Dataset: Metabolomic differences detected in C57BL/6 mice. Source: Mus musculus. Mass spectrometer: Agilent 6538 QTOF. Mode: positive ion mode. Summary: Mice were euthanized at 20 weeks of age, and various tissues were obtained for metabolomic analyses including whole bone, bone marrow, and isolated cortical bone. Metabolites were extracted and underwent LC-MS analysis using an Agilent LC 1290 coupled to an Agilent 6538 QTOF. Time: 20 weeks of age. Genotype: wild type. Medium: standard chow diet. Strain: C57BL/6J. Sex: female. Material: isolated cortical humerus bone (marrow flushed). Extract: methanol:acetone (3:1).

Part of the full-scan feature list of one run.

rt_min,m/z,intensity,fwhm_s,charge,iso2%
2.14,170.114,2.6e3,18,-,-
2.14,540.967,2.5e3,11,-,-
2.14,562.954,2.4e3,12,-,-
2.14,451.796,2.4e3,14,-,-
2.14,647.927,1.7e3,11,-,-
2.14,844.544,1.6e3,18,-,-
2.16,344.254,8.7e3,18,-,-
2.16,523.262,7.5e3,16,1,-
2.16,374.012,6.5e3,20,-,-
2.16,439.929,2.6e3,10,-,-
2.16,880.608,2.2e3,11,-,-
2.16,625.941,2.0e3,10,-,-
2.16,399.305,1.6e3,22,-,-
2.16,430.172,1.5e3,7,-,-
2.16,715.910,1.5e3,12,-,-
2.18,850.663,7.0e3,14,1,21
2.18,441.996,6.6e3,12,-,-
2.18,452.210,5.1e3,20,-,-
2.18,456.926,4.0e3,20,-,-
2.18,335.165,3.2e3,19,-,-
2.18,646.600,1.8e3,12,-,-
2.18,908.641,1.8e3,15,-,-
2.18,526.976,1.5e3,10,-,-
2.20,277.124,1.0e4,11,1,-
2.20,463.274,9.0e3,16,2,-
2.20,597.302,8.1e3,16,-,-
2.20,388.935,7.5e3,19,-,-
2.20,458.987,7.5e3,15,-,-
2.20,200.138,5.3e3,30,-,-
2.20,473.911,3.9e3,15,-,-
2.20,822.636,3.9e3,15,1,-
2.20,558.893,2.8e3,12,-,-
2.20,366.956,2.1e3,15,-,-
2.20,953.661,1.9e3,7,-,-
2.20,927.615,1.9e3,14,-,-
2.20,553.308,1.7e3,12,-,-
2.20,926.627,1.5e3,41,-,-
2.20,464.270,1.4e3,8,-,-
2.23,277.917,8.8e3,18,-,-
2.23,185.958,5.4e3,34,-,-
